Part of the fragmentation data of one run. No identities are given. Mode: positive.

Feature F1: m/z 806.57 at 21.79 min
large, >15%: 211.95; 211.97
small, <15%: 63.01; 97.22; 128.68; 211.91; 303.49; 381.16; 389.67; 422.30; 469.77; 479.13; 595.45; 666.09

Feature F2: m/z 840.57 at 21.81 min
large, >15%: 211.95; 211.96; 528.78; 546.79; 644.76
small, <15%: 65.85; 101.92; 101.97; 211.90; 427.97; 547.77; 549.49; 626.75; 788.47

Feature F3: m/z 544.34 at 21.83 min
large, >15%: 211.93; 211.95; 211.97; 303.49
small, <15%: 51.30; 74.32; 78.64; 103.74; 114.68; 179.82; 187.71; 279.81; 535.05; 544.38

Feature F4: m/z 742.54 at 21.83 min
large, >15%: 528.78; 546.79
small, <15%: 73.89; 93.65; 173.91; 185.78; 404.85; 510.77; 524.81; 528.82; 537.94; 608.74; 712.90; 742.61

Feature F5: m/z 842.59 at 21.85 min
large, >15%: 95.09; 211.92; 211.92; 211.94; 211.96; 211.97; 439.34; 467.37; 495.44; 523.47
small, <15%: 411.31; 465.36; 666.57; 694.60

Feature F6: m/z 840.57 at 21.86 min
large, >15%: 528.78; 546.79; 644.76
small, <15%: 64.97; 64.98; 65.06; 80.23; 251.28; 315.47; 358.27; 549.49; 611.63; 626.75; 712.78

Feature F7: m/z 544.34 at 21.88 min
large, >15%: 211.77; 211.78; 303.47
small, <15%: 53.73; 70.76; 98.84; 125.75; 126.33; 129.09; 178.28; 188.29; 370.49; 376.99; 377.37

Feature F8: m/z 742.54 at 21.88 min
large, >15%: 528.78; 546.79
small, <15%: 107.70; 145.08; 292.74; 506.80; 510.77; 608.74; 644.76; 671.03; 712.87; 712.93; 720.86; 742.61

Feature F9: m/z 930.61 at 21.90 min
large, >15%: 211.90; 211.92; 211.94; 211.95; 211.97
small, <15%: 74.43; 85.86; 90.99; 114.45; 125.57; 125.84; 180.89; 211.98; 212.05

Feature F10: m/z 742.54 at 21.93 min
large, >15%: 528.78; 546.79; 742.61
small, <15%: 257.07; 295.30; 296.41; 303.49; 506.80; 510.77; 608.74; 626.76; 712.89; 724.71; 727.97

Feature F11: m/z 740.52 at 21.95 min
large, >15%: 310.31; 722.70
small, <15%: 60.05; 264.27; 282.28; 292.30; 300.29; 328.32; 412.42; 686.68; 704.69; 712.80; 712.87; 740.71

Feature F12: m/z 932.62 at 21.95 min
large, >15%: 573.49; 575.50; 601.52; 713.26
small, <15%: 67.59; 67.83; 70.75; 88.43; 147.59; 178.26; 250.78; 263.24; 407.65; 855.74

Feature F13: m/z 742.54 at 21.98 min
large, >15%: 528.78; 546.79; 724.71; 742.60
small, <15%: 66.39; 70.91; 77.40; 215.97; 267.45; 303.49; 468.41; 510.77; 706.70; 712.76

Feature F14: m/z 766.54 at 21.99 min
large, >15%: 493.42; 494.43; 495.43; 548.47; 549.48; 577.51
small, <15%: 238.23; 465.39; 466.40; 467.40; 493.46; 547.47; 576.51; 712.92

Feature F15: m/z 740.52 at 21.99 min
large, >15%: 465.39; 466.40; 467.40; 468.41; 469.42; 494.43; 495.43; 522.46; 523.46; 550.49; 551.49; 722.70
small, <15%: 440.38; 441.38

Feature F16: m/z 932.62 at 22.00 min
large, >15%: 164.93; 573.49; 575.50; 601.52; 711.94; 855.74
small, <15%: 79.76; 81.07; 202.58; 213.99; 286.11; 327.55; 339.08; 466.91

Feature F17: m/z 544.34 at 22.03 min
large, >15%: 211.77; 211.79
small, <15%: 67.59; 67.87; 76.97; 80.48; 88.74; 117.99; 129.95; 190.86; 225.62; 303.49; 306.14; 443.12

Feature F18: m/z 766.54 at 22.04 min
large, >15%: 466.40; 467.40; 493.42; 494.43; 495.43; 548.48; 549.48; 576.51; 577.51
small, <15%: 465.39; 521.45; 523.46; 547.47; 575.50

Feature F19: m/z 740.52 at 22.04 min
large, >15%: 465.39; 466.40; 467.40; 468.41; 469.42; 495.43; 550.49; 551.49
small, <15%: 155.14; 440.38; 441.38; 494.43; 523.46; 549.49

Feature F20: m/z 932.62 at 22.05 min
large, >15%: 164.93; 573.49; 575.50; 601.52; 713.11
small, <15%: 65.11; 65.17; 88.52; 95.72; 207.31; 587.06; 591.94; 796.65; 855.75

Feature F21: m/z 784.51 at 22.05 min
large, >15%: 211.91; 211.92; 211.93; 211.96
small, <15%: 93.94; 144.34; 162.42; 211.90; 211.95; 211.97; 211.97; 303.49; 456.79; 570.77

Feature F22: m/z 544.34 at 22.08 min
large, >15%: 211.77; 211.78; 303.47
small, <15%: 50.63; 74.31; 76.41; 77.33; 79.31; 81.25; 82.55; 86.92; 140.07; 150.55; 241.86

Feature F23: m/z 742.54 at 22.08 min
large, >15%: 466.40; 467.40; 468.40; 469.41; 470.42; 471.42; 528.78; 546.79; 551.50; 552.50; 553.50; 712.90
small, <15%: 303.47; 724.71

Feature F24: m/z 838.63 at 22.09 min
large, >15%: 142.95; 565.48; 712.94; 770.63
small, <15%: 73.03; 77.17; 87.37; 109.55; 120.18; 450.48; 487.96; 547.47; 551.50; 680.06

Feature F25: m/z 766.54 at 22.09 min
large, >15%: 465.39; 466.40; 467.40; 493.42; 494.43; 495.43; 548.48; 549.48; 576.51; 577.51
small, <15%: 520.44; 521.45; 523.46; 547.47

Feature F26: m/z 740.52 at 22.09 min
large, >15%: 465.39; 466.40; 467.40; 468.41; 469.42; 550.49; 551.49
small, <15%: 155.14; 211.92; 440.38; 441.38; 494.43; 495.43; 549.49

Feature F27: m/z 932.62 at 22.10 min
large, >15%: 303.49; 573.49; 575.50; 601.52; 712.98
small, <15%: 65.20; 112.68; 164.93; 245.23; 261.22; 577.52; 603.53; 767.73; 855.74

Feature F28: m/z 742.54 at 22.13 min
large, >15%: 211.92; 211.93; 211.94; 211.95; 466.40; 467.40; 468.40; 469.41; 470.42; 471.42; 528.78; 546.79; 552.50; 553.50

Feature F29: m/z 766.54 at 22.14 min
large, >15%: 465.39; 466.40; 467.40; 493.42; 494.43; 495.43; 549.48; 576.51; 577.51
small, <15%: 468.41; 492.41; 521.45; 548.48; 579.53

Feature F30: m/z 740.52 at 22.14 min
large, >15%: 465.39; 466.40; 467.40; 468.41; 469.42; 550.49; 551.49
small, <15%: 155.14; 439.38; 440.38; 441.38; 494.43; 495.43; 549.49

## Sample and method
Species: Saccharomyces cerevisiae
Mass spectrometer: Q Exactive
Material: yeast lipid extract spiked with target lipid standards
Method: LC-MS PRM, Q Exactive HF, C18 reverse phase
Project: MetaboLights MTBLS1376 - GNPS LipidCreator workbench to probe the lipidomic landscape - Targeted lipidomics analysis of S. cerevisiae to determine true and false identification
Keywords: GNPS Metabolomics MetaboLights
MassIVE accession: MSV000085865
